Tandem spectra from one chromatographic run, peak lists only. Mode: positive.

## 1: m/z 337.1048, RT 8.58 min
m_z = { 159.113, 169.102, 177.044, 186.030, 211.075, 215.020, 243.059, 265.074, 265.139, 273.125, 295.910, 303.232, 305.182, 320.132, 325.093, 333.677, 335.176, 337.106 };
abundance = { 188, 71, 75, 101, 75, 78, 84, 84, 101, 78, 75, 78, 88, 123, 94, 75, 84, 1000 };

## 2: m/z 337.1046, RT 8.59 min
m_z = { 81.069, 95.084, 109.100, 111.116, 121.103, 126.068, 203.180, 209.011, 213.025, 254.039, 259.115, 296.011, 301.091, 316.112, 318.166, 322.047, 326.917, 337.102 };
abundance = { 120, 76, 89, 79, 82, 107, 82, 79, 120, 127, 79, 93, 89, 134, 86, 103, 86, 1000 };

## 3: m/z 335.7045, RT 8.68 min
m_z = { 124.127, 127.039, 142.117, 145.065, 145.105, 147.116, 150.138, 151.068, 163.147, 195.100, 226.984, 229.090, 269.282, 269.915, 280.073, 312.869, 316.030, 331.159 };
abundance = { 493, 423, 408, 352, 394, 1000, 408, 493, 394, 507, 507, 648, 366, 380, 479, 366, 437, 465 };

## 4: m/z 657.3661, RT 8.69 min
m_z = { 159.033, 175.150, 177.045, 338.109, 425.241, 437.232, 468.152, 527.312, 539.300, 555.301, 557.319, 558.321, 595.400, 596.405, 611.362, 612.363, 629.368, 657.368 };
abundance = { 118, 93, 139, 96, 99, 96, 88, 106, 91, 210, 118, 88, 246, 152, 378, 162, 128, 1000 };

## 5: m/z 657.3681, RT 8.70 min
m_z = { 147.116, 177.111, 184.122, 201.166, 363.279, 437.237, 455.247, 501.249, 509.293, 527.311, 539.299, 573.312, 595.397, 596.392, 611.366, 629.368, 630.381, 657.371 };
abundance = { 90, 99, 87, 98, 101, 93, 102, 95, 178, 110, 95, 96, 336, 136, 283, 120, 89, 1000 };

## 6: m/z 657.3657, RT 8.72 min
m_z = { 233.073, 310.109, 338.110, 455.241, 501.248, 509.300, 539.304, 557.318, 558.320, 595.394, 596.397, 611.255, 611.357, 612.359, 613.379, 629.366, 630.377, 657.367 };
abundance = { 103, 86, 97, 112, 94, 203, 185, 82, 89, 232, 99, 85, 286, 110, 131, 143, 129, 1000 };

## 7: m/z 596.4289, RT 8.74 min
m_z = { 83.050, 181.089, 196.114, 203.181, 229.090, 266.153, 284.170, 295.249, 313.145, 335.282, 417.320, 493.330, 494.325, 537.307, 537.396, 538.397, 591.315, 596.428 };
abundance = { 62, 58, 73, 73, 43, 66, 41, 53, 83, 43, 69, 180, 40, 42, 289, 140, 62, 1000 };

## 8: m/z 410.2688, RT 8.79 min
m_z = { 119.087, 121.028, 122.030, 151.075, 156.995, 161.133, 162.054, 164.070, 180.067, 181.068, 248.127, 338.411, 342.203, 387.201, 387.702, 398.813, 405.122, 410.269 };
abundance = { 12, 366, 19, 9, 11, 26, 22, 31, 189, 21, 54, 11, 15, 20, 24, 12, 17, 1000 };

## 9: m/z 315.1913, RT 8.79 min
m_z = { 97.992, 105.033, 116.002, 133.100, 141.027, 145.103, 149.059, 195.055, 216.037, 229.195, 257.084, 270.160, 294.182, 297.180, 303.185, 306.187, 313.143, 313.260 };
abundance = { 171, 262, 171, 322, 206, 159, 516, 175, 163, 151, 214, 147, 206, 182, 139, 456, 1000, 290 };

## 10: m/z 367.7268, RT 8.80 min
m_z = { 141.027, 159.033, 177.044, 195.053, 199.151, 219.127, 237.131, 255.157, 264.154, 273.162, 279.116, 279.161, 306.184, 306.692, 315.185, 315.695, 316.200, 324.196 };
abundance = { 244, 313, 581, 771, 357, 269, 428, 291, 426, 473, 323, 251, 1000, 315, 436, 473, 234, 434 };

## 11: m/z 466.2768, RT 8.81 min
m_z = { 135.118, 159.032, 166.081, 172.115, 183.039, 229.086, 234.130, 235.136, 246.132, 250.160, 251.159, 260.142, 316.206, 339.290, 340.292, 341.294, 378.170, 466.273 };
abundance = { 111, 79, 72, 69, 108, 74, 72, 175, 98, 926, 101, 104, 85, 855, 159, 82, 75, 1000 };

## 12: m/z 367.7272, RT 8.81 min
m_z = { 147.118, 159.033, 173.133, 177.044, 195.055, 201.163, 223.150, 237.129, 255.152, 264.157, 267.144, 279.109, 306.189, 306.688, 307.193, 315.188, 315.690, 324.197 };
abundance = { 230, 399, 197, 307, 646, 238, 194, 255, 377, 646, 197, 224, 762, 643, 269, 1000, 346, 247 };

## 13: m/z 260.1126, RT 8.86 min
m_z = { 172.080, 177.057, 189.055, 201.055, 203.035, 205.052, 217.050, 217.083, 219.086, 226.065, 227.069, 228.095, 229.050, 237.099, 243.066, 244.072, 249.104, 258.111 };
abundance = { 97, 121, 219, 474, 133, 146, 97, 100, 133, 104, 264, 355, 1000, 172, 87, 235, 88, 146 };

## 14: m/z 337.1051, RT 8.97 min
m_z = { 133.105, 147.120, 185.048, 190.976, 195.063, 247.162, 253.027, 281.079, 281.933, 294.911, 303.184, 304.180, 306.112, 309.924, 311.949, 324.681, 331.107, 337.104 };
abundance = { 89, 116, 83, 92, 136, 80, 80, 80, 98, 151, 220, 92, 101, 110, 89, 83, 86, 1000 };

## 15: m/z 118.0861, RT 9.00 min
m_z = { 115.523, 118.086 };
abundance = { 67, 1000 };

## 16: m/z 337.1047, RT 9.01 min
m_z = { 102.973, 127.040, 135.070, 141.027, 174.997, 232.082, 235.145, 243.071, 260.894, 267.210, 280.145, 306.105, 308.903, 309.902, 316.864, 335.233, 335.262, 337.106 };
abundance = { 164, 249, 127, 150, 150, 150, 150, 164, 150, 141, 131, 160, 193, 108, 136, 113, 188, 1000 };

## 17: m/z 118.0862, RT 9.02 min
m_z = { 116.970, 118.087 };
abundance = { 155, 1000 };

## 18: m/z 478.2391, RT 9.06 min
m_z = { 183.104, 194.097, 213.054, 220.113, 234.127, 235.137, 236.140, 248.144, 250.160, 251.069, 251.165, 269.079, 316.204, 317.211, 319.138, 354.108, 422.175, 478.239 };
abundance = { 24, 35, 52, 80, 151, 131, 25, 23, 1000, 141, 171, 31, 100, 25, 28, 21, 54, 799 };

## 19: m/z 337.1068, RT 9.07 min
m_z = { 81.069, 90.981, 163.149, 195.061, 198.913, 215.068, 239.169, 275.154, 276.901, 292.968, 297.940, 299.164, 308.894, 312.131, 312.904, 323.979, 335.125, 337.105 };
abundance = { 96, 90, 157, 111, 81, 81, 166, 87, 75, 120, 78, 93, 114, 75, 117, 93, 96, 1000 };

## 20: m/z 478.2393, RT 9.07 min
m_z = { 204.083, 208.114, 213.054, 220.111, 221.121, 234.129, 235.134, 250.160, 251.066, 251.163, 253.083, 263.075, 269.080, 316.208, 392.129, 407.151, 422.175, 478.238 };
abundance = { 31, 30, 33, 56, 43, 112, 155, 821, 236, 153, 40, 43, 71, 93, 34, 36, 53, 1000 };

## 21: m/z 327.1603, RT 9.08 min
m_z = { 131.050, 174.996, 177.046, 183.080, 196.058, 199.073, 203.033, 226.047, 239.069, 243.066, 247.301, 271.039, 271.098, 285.115, 286.973, 297.111, 298.120, 327.163 };
abundance = { 53, 56, 82, 101, 52, 58, 98, 50, 281, 44, 49, 50, 284, 183, 44, 205, 72, 1000 };

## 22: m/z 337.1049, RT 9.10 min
m_z = { 81.070, 200.044, 203.073, 235.084, 245.129, 247.134, 259.095, 273.099, 286.085, 295.188, 313.931, 315.022, 315.144, 318.161, 321.363, 333.079, 335.172, 337.107 };
abundance = { 76, 145, 76, 70, 61, 119, 67, 76, 70, 73, 61, 90, 137, 87, 64, 108, 70, 1000 };

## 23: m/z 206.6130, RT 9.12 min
m_z = { 81.070, 140.084, 146.099, 146.996, 165.121, 172.104, 173.135, 178.090, 181.080, 181.107, 185.066, 186.101, 192.046, 195.104, 197.074, 198.962, 204.109, 204.826 };
abundance = { 199, 105, 58, 99, 56, 60, 66, 64, 66, 89, 58, 179, 58, 477, 60, 64, 1000, 60 };

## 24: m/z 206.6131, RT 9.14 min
m_z = { 95.086, 107.085, 109.100, 110.975, 121.101, 128.985, 135.095, 142.863, 143.004, 146.997, 168.102, 172.096, 181.108, 186.073, 186.101, 192.938, 195.104, 204.109 };
abundance = { 56, 39, 39, 45, 47, 71, 37, 43, 37, 86, 40, 59, 80, 35, 112, 35, 489, 1000 };

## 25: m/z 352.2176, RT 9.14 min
m_z = { 93.071, 95.084, 110.976, 146.996, 168.106, 181.110, 183.106, 186.094, 187.147, 195.103, 204.109, 213.116, 319.192, 331.214, 333.241, 350.179, 350.276, 352.218 };
abundance = { 34, 40, 84, 51, 34, 87, 41, 47, 36, 258, 228, 78, 36, 34, 101, 33, 43, 1000 };

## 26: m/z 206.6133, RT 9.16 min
m_z = { 74.978, 81.070, 105.999, 107.080, 121.052, 126.098, 149.012, 149.093, 168.093, 173.839, 181.111, 186.078, 186.100, 195.075, 195.105, 196.108, 196.240, 204.110 };
abundance = { 87, 106, 87, 87, 74, 78, 110, 55, 71, 81, 108, 58, 133, 124, 790, 73, 60, 1000 };

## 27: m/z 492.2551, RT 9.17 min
m_z = { 167.074, 181.089, 182.098, 191.072, 194.098, 196.115, 205.092, 206.095, 220.113, 221.116, 222.126, 234.128, 235.136, 236.142, 248.144, 250.161, 251.162, 252.174 };
abundance = { 13, 31, 12, 12, 26, 33, 23, 17, 139, 16, 13, 118, 182, 33, 16, 1000, 204, 124 };

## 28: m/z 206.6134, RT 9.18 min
m_z = { 84.960, 95.088, 97.990, 125.986, 128.985, 146.059, 147.033, 149.012, 156.079, 161.113, 164.101, 174.096, 183.091, 186.102, 195.048, 195.108, 204.079, 204.109 };
abundance = { 163, 85, 98, 111, 78, 91, 81, 114, 98, 91, 85, 85, 117, 85, 124, 397, 88, 1000 };

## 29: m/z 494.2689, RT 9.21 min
m_z = { 168.088, 181.090, 183.107, 184.110, 195.104, 196.114, 197.110, 205.085, 220.109, 234.128, 235.138, 236.142, 250.160, 251.128, 251.165, 252.175, 253.178, 265.084 };
abundance = { 25, 135, 19, 27, 33, 153, 19, 23, 86, 108, 150, 26, 1000, 23, 112, 790, 139, 38 };

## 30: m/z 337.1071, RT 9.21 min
m_z = { 79.057, 133.099, 147.124, 158.930, 159.031, 189.053, 195.063, 229.085, 231.883, 266.065, 281.024, 294.922, 308.904, 315.106, 329.209, 331.042, 335.210, 337.104 };
abundance = { 100, 108, 122, 79, 75, 93, 82, 86, 90, 115, 133, 93, 86, 161, 251, 93, 186, 1000 };

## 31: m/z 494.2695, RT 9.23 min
m_z = { 180.080, 181.087, 195.104, 196.111, 197.113, 205.074, 205.095, 208.111, 220.111, 221.114, 222.129, 234.131, 235.136, 250.058, 250.160, 251.164, 252.176, 253.177 };
abundance = { 20, 41, 29, 144, 22, 19, 31, 26, 132, 26, 27, 153, 207, 22, 1000, 207, 676, 97 };

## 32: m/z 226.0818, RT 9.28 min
m_z = { 90.976, 121.030, 147.046, 160.932, 175.039, 183.001, 183.078, 187.080, 194.139, 201.092, 203.021, 203.066, 204.111, 212.067, 213.053, 213.122, 214.009, 215.073 };
abundance = { 179, 172, 234, 186, 538, 228, 221, 172, 200, 276, 338, 331, 338, 1000, 297, 179, 186, 207 };

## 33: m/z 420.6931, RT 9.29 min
m_z = { 85.085, 229.091, 265.090, 272.099, 332.117, 333.126, 335.115, 341.125, 341.861, 342.128, 350.129, 351.129, 366.155, 369.105, 375.156, 375.659, 387.107, 419.165 };
abundance = { 41, 37, 35, 35, 327, 59, 39, 1000, 51, 72, 451, 44, 41, 34, 74, 39, 39, 55 };

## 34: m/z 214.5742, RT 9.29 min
m_z = { 74.932, 103.967, 116.996, 129.064, 134.888, 147.818, 170.041, 184.057, 185.056, 191.047, 193.061, 193.128, 203.063, 205.079, 206.055, 212.071, 212.152, 213.053 };
abundance = { 122, 129, 86, 106, 79, 89, 267, 125, 168, 175, 129, 99, 518, 83, 106, 1000, 106, 135 };

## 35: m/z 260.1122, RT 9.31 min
m_z = { 85.102, 146.996, 183.053, 189.057, 201.054, 202.029, 203.068, 205.051, 212.070, 213.057, 215.075, 217.050, 224.079, 227.071, 229.050, 230.052, 231.068, 244.069 };
abundance = { 196, 234, 157, 429, 349, 380, 299, 368, 322, 303, 222, 495, 203, 605, 1000, 230, 142, 215 };

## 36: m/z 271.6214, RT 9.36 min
m_z = { 175.032, 181.069, 191.046, 193.046, 194.088, 196.055, 203.064, 210.031, 212.072, 215.076, 219.052, 221.083, 224.076, 224.981, 226.082, 235.089, 244.034, 260.117 };
abundance = { 94, 86, 121, 183, 101, 94, 610, 79, 1000, 407, 84, 212, 388, 79, 375, 119, 89, 84 };

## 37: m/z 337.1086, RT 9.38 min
m_z = { 95.048, 142.081, 161.058, 162.135, 175.041, 195.050, 198.020, 215.070, 219.068, 229.072, 255.727, 257.145, 271.074, 315.096, 317.690, 324.191, 335.191, 337.106 };
abundance = { 89, 121, 164, 114, 93, 93, 93, 89, 100, 107, 143, 93, 96, 157, 93, 168, 93, 1000 };

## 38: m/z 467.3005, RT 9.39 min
m_z = { 168.081, 169.042, 183.110, 196.110, 197.119, 227.094, 241.221, 242.220, 252.152, 252.177, 252.284, 253.179, 267.126, 339.288, 345.666, 370.879, 438.739, 467.299 };
abundance = { 65, 47, 73, 73, 89, 139, 109, 84, 54, 308, 48, 93, 57, 54, 45, 76, 65, 1000 };

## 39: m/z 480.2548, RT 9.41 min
m_z = { 168.081, 181.089, 182.097, 184.112, 196.112, 197.119, 250.162, 251.070, 252.175, 253.180, 269.073, 318.227, 353.307, 356.140, 424.193, 425.199, 478.236, 480.252 };
abundance = { 70, 152, 48, 53, 410, 55, 107, 114, 1000, 201, 51, 49, 71, 44, 242, 69, 51, 381 };

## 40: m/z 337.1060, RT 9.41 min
m_z = { 92.061, 107.084, 147.116, 149.016, 159.036, 177.909, 190.054, 229.093, 257.166, 271.197, 278.908, 297.185, 310.942, 317.186, 319.054, 319.166, 333.203, 337.107 };
abundance = { 139, 163, 226, 154, 269, 245, 135, 183, 125, 135, 115, 135, 149, 159, 120, 125, 269, 1000 };

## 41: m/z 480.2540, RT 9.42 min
m_z = { 181.087, 182.098, 196.112, 197.117, 213.054, 250.162, 251.066, 252.076, 252.176, 253.180, 314.156, 318.223, 353.308, 368.122, 424.193, 425.195, 478.237, 480.254 };
abundance = { 125, 79, 386, 110, 46, 79, 136, 59, 1000, 255, 52, 54, 117, 44, 306, 107, 49, 322 };

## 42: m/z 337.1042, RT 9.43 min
m_z = { 109.103, 118.002, 145.100, 162.098, 167.073, 175.040, 177.050, 233.089, 239.922, 255.145, 296.098, 305.122, 307.695, 315.107, 322.037, 326.950, 335.217, 337.108 };
abundance = { 87, 77, 112, 106, 103, 83, 141, 80, 99, 99, 103, 90, 87, 99, 83, 83, 106, 1000 };

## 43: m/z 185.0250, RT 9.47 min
m_z = { 84.958, 116.975, 117.981, 133.030, 153.039, 157.065, 161.036, 161.947, 161.968, 162.007, 170.042, 175.989, 177.961, 178.994, 182.050 };
abundance = { 70, 91, 103, 78, 103, 83, 512, 54, 244, 136, 1000, 70, 66, 74, 231 };

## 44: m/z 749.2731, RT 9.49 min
m_z = { 204.072, 264.921, 265.086, 266.084, 331.154, 362.934, 399.001, 474.265, 486.796, 498.861, 507.177, 508.182, 509.273, 516.999, 633.023, 729.305, 746.306, 749.274 };
abundance = { 30, 35, 258, 62, 41, 38, 29, 44, 33, 31, 584, 142, 43, 40, 32, 42, 43, 1000 };

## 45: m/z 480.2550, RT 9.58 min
m_z = { 175.039, 181.089, 182.098, 183.097, 184.113, 194.095, 196.114, 197.115, 213.055, 237.150, 251.066, 252.176, 253.178, 302.080, 318.222, 424.192, 425.198, 480.255 };
abundance = { 63, 171, 129, 80, 83, 67, 411, 61, 142, 82, 82, 1000, 161, 62, 111, 697, 210, 279 };

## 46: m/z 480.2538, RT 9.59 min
m_z = { 168.079, 181.066, 181.087, 182.100, 184.113, 196.113, 197.117, 213.057, 251.066, 252.175, 253.179, 300.068, 302.080, 318.222, 368.140, 424.190, 425.192, 480.253 };
abundance = { 72, 79, 92, 71, 206, 667, 216, 100, 79, 1000, 235, 68, 109, 170, 80, 926, 290, 444 };

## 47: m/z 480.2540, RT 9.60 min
m_z = { 121.100, 167.073, 168.083, 180.082, 181.091, 182.097, 184.112, 196.114, 198.129, 213.051, 239.072, 251.064, 252.177, 253.181, 369.133, 424.191, 425.194, 480.249 };
abundance = { 71, 97, 80, 73, 149, 180, 91, 393, 90, 76, 74, 157, 1000, 167, 72, 598, 146, 556 };

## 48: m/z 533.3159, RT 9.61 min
m_z = { 181.089, 194.099, 196.109, 208.111, 218.099, 219.108, 220.112, 221.118, 234.128, 235.134, 236.141, 250.160, 251.162, 252.164, 266.123, 445.266, 533.316 };
abundance = { 13, 19, 19, 11, 11, 19, 136, 34, 123, 120, 19, 1000, 177, 18, 10, 24, 13 };

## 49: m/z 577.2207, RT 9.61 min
m_z = { 133.105, 235.135, 251.075, 265.076, 335.123, 336.886, 349.141, 350.141, 354.126, 374.203, 381.206, 416.204, 420.132, 439.284, 454.211, 574.206, 575.213, 577.217 };
abundance = { 71, 77, 139, 166, 330, 77, 206, 84, 77, 73, 106, 71, 69, 80, 66, 100, 153, 1000 };

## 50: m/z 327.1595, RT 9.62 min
m_z = { 195.087, 211.073, 218.929, 231.064, 239.072, 241.051, 253.095, 255.064, 259.099, 260.100, 263.907, 271.105, 285.075, 285.115, 297.108, 298.119, 325.274, 327.162 };
abundance = { 71, 122, 63, 61, 398, 127, 76, 171, 125, 63, 59, 153, 90, 243, 173, 110, 173, 1000 };

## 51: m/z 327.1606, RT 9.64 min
m_z = { 74.922, 155.065, 209.064, 211.072, 215.075, 221.189, 239.073, 241.050, 253.088, 255.068, 259.101, 271.095, 272.057, 285.110, 297.117, 302.184, 325.279, 327.158 };
abundance = { 72, 74, 62, 64, 68, 66, 200, 109, 82, 82, 66, 354, 66, 187, 158, 78, 78, 1000 };

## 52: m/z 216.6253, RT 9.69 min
m_z = { 93.070, 133.931, 143.028, 151.941, 153.949, 159.041, 161.039, 170.041, 182.054, 182.114, 183.914, 185.099, 191.014, 192.910, 193.058, 193.160, 205.115, 214.120 };
abundance = { 114, 193, 123, 127, 145, 154, 474, 395, 114, 127, 219, 154, 132, 136, 1000, 158, 526, 430 };

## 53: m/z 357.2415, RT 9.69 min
m_z = { 111.083, 170.998, 196.112, 205.120, 214.134, 231.088, 242.261, 271.126, 271.935, 293.284, 295.172, 321.108, 333.856, 349.070, 349.117, 355.238, 355.736, 357.238 };
abundance = { 29, 29, 34, 49, 44, 34, 31, 32, 54, 27, 28, 29, 28, 28, 30, 194, 36, 1000 };

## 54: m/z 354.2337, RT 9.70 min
m_z = { 93.070, 110.102, 111.044, 123.080, 123.119, 127.041, 129.000, 143.004, 146.063, 196.111, 205.116, 213.056, 214.120, 270.157, 309.912, 318.222, 350.207, 354.234 };
abundance = { 36, 28, 35, 45, 32, 55, 30, 28, 31, 66, 51, 32, 43, 31, 28, 30, 35, 1000 };

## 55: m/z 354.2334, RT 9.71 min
m_z = { 95.081, 128.987, 163.033, 169.102, 181.052, 182.112, 186.920, 196.112, 205.110, 214.118, 299.148, 317.246, 331.047, 339.220, 347.227, 349.061, 352.284, 354.233 };
abundance = { 32, 25, 26, 30, 22, 25, 22, 73, 52, 26, 22, 51, 26, 27, 24, 29, 42, 1000 };

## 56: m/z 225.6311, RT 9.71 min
m_z = { 81.071, 95.087, 117.979, 128.996, 156.971, 158.981, 161.970, 162.117, 174.110, 175.041, 187.105, 193.081, 196.111, 200.970, 201.086, 205.118, 205.849, 214.122 };
abundance = { 79, 107, 102, 70, 77, 93, 204, 144, 111, 97, 74, 97, 241, 77, 79, 1000, 77, 745 };

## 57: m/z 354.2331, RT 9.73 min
m_z = { 79.054, 83.085, 95.084, 97.098, 105.052, 128.982, 146.999, 174.119, 196.111, 205.044, 205.118, 208.120, 214.124, 310.703, 317.250, 339.712, 352.282, 354.234 };
abundance = { 20, 28, 22, 22, 21, 23, 42, 51, 127, 22, 151, 21, 45, 20, 38, 22, 20, 1000 };

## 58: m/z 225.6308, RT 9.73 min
m_z = { 90.981, 139.957, 145.022, 156.061, 161.007, 165.115, 170.113, 181.052, 182.115, 185.960, 191.130, 191.157, 192.914, 196.113, 205.116, 214.122, 219.083, 224.087 };
abundance = { 104, 93, 79, 96, 85, 167, 93, 93, 99, 93, 99, 90, 138, 528, 1000, 669, 96, 85 };

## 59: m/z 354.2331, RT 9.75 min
m_z = { 84.095, 112.120, 121.102, 179.174, 182.104, 196.114, 205.117, 273.163, 276.133, 312.753, 317.242, 327.203, 331.049, 331.310, 349.065, 349.211, 352.260, 354.231 };
abundance = { 67, 55, 102, 59, 59, 102, 55, 60, 64, 66, 60, 60, 86, 55, 112, 71, 73, 1000 };

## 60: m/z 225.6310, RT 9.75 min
m_z = { 95.081, 109.101, 115.056, 117.979, 139.990, 150.073, 163.964, 173.105, 182.115, 184.986, 187.039, 187.115, 191.113, 198.958, 205.120, 213.049, 214.124, 221.153 };
abundance = { 149, 137, 133, 116, 129, 133, 116, 133, 229, 189, 229, 125, 165, 165, 1000, 233, 462, 193 };

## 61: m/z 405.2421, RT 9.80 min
m_z = { 131.051, 159.045, 163.148, 187.041, 189.057, 203.071, 229.087, 243.097, 255.101, 267.108, 269.116, 270.123, 281.115, 295.131, 297.148, 309.146, 323.169, 405.241 };
abundance = { 140, 229, 224, 124, 1000, 329, 241, 175, 771, 140, 248, 161, 255, 229, 131, 297, 129, 806 };

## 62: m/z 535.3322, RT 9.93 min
m_z = { 168.078, 180.080, 181.090, 182.094, 183.111, 184.113, 196.113, 197.116, 235.133, 250.157, 252.175, 253.178, 254.181, 299.181, 391.224, 448.294, 479.268, 535.332 };
abundance = { 33, 33, 80, 35, 16, 32, 151, 36, 17, 22, 1000, 200, 28, 15, 21, 19, 17, 69 };

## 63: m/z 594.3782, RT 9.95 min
m_z = { 86.099, 203.072, 224.141, 302.137, 311.668, 337.227, 345.242, 354.715, 359.206, 410.757, 411.259, 415.740, 416.249, 467.296, 472.786, 580.386, 581.388, 594.380 };
abundance = { 17, 14, 13, 17, 14, 15, 19, 15, 15, 33, 27, 16, 29, 18, 15, 26, 17, 1000 };

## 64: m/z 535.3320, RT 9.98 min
m_z = { 168.081, 180.081, 181.089, 182.095, 184.112, 196.112, 197.115, 250.159, 251.160, 252.175, 253.179, 254.178, 447.276, 479.263, 535.332 };
abundance = { 16, 24, 46, 30, 13, 128, 25, 16, 14, 1000, 186, 11, 27, 14, 76 };

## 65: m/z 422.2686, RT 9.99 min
m_z = { 81.067, 147.119, 161.134, 163.150, 189.055, 199.040, 203.066, 243.106, 255.103, 256.102, 269.117, 271.134, 295.135, 345.865, 376.654, 379.273, 395.072, 406.248 };
abundance = { 192, 140, 136, 216, 536, 196, 320, 332, 1000, 176, 560, 236, 204, 180, 264, 144, 176, 292 };

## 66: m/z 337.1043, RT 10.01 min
m_z = { 109.104, 135.118, 191.183, 242.065, 251.914, 252.850, 256.929, 277.257, 292.898, 294.101, 303.136, 312.156, 316.961, 318.279, 323.930, 334.794, 335.181, 337.105 };
abundance = { 102, 106, 121, 91, 106, 95, 95, 106, 125, 87, 117, 91, 114, 95, 117, 102, 288, 1000 };

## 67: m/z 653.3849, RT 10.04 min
m_z = { 227.090, 241.216, 242.226, 267.115, 308.096, 331.173, 339.104, 340.115, 341.119, 409.251, 413.181, 414.182, 427.222, 449.292, 453.205, 650.229, 651.313, 653.386 };
abundance = { 48, 67, 31, 31, 20, 23, 25, 24, 27, 30, 177, 25, 21, 31, 28, 21, 99, 1000 };

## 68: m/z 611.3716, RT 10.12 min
m_z = { 204.191, 338.177, 368.742, 402.738, 404.293, 411.265, 413.763, 423.748, 446.251, 473.291, 475.783, 484.295, 506.818, 540.825, 554.225, 570.188, 594.750, 611.371 };
abundance = { 26, 34, 31, 31, 31, 26, 62, 26, 26, 28, 34, 32, 34, 46, 40, 30, 35, 1000 };

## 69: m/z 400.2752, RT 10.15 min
m_z = { 95.076, 112.992, 120.078, 122.105, 177.025, 179.021, 180.049, 202.111, 269.329, 280.181, 299.233, 317.249, 318.260, 335.263, 339.004, 343.863, 343.902, 400.272 };
abundance = { 232, 232, 207, 165, 165, 171, 189, 207, 287, 183, 171, 512, 195, 542, 165, 177, 177, 1000 };

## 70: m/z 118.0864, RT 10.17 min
m_z = { 97.993, 118.086 };
abundance = { 73, 1000 };

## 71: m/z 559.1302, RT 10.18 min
m_z = { 223.068, 226.039, 227.039, 269.977, 301.050, 316.210, 341.129, 356.072, 357.065, 373.101, 374.091, 416.215, 442.148, 487.333, 539.062, 557.275, 557.316, 559.132 };
abundance = { 32, 21, 21, 16, 17, 16, 19, 26, 29, 41, 29, 18, 20, 17, 16, 16, 23, 1000 };

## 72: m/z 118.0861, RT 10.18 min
m_z = { 77.934, 118.086 };
abundance = { 39, 1000 };

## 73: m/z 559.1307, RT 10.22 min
m_z = { 223.062, 224.067, 225.059, 227.048, 291.058, 300.069, 301.062, 357.073, 371.100, 372.096, 373.108, 444.886, 480.423, 496.786, 529.765, 549.112, 556.365, 559.133 };
abundance = { 26, 15, 11, 9, 9, 12, 15, 18, 11, 12, 37, 9, 9, 9, 9, 9, 9, 1000 };

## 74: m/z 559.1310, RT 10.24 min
m_z = { 109.101, 200.831, 203.035, 203.934, 227.054, 245.108, 273.215, 292.920, 296.816, 346.093, 363.200, 383.036, 462.226, 494.229, 502.227, 515.205, 557.191, 559.135 };
abundance = { 58, 53, 45, 51, 45, 53, 58, 53, 45, 49, 55, 58, 51, 53, 45, 49, 69, 1000 };

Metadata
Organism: Citrus sinensis
MS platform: maXis 4G
Preparation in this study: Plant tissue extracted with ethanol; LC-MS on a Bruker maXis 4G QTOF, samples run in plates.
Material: Roots
Genotype: rootstock: Swingle
Strain: Hamlin
Hlb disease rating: 3
Title: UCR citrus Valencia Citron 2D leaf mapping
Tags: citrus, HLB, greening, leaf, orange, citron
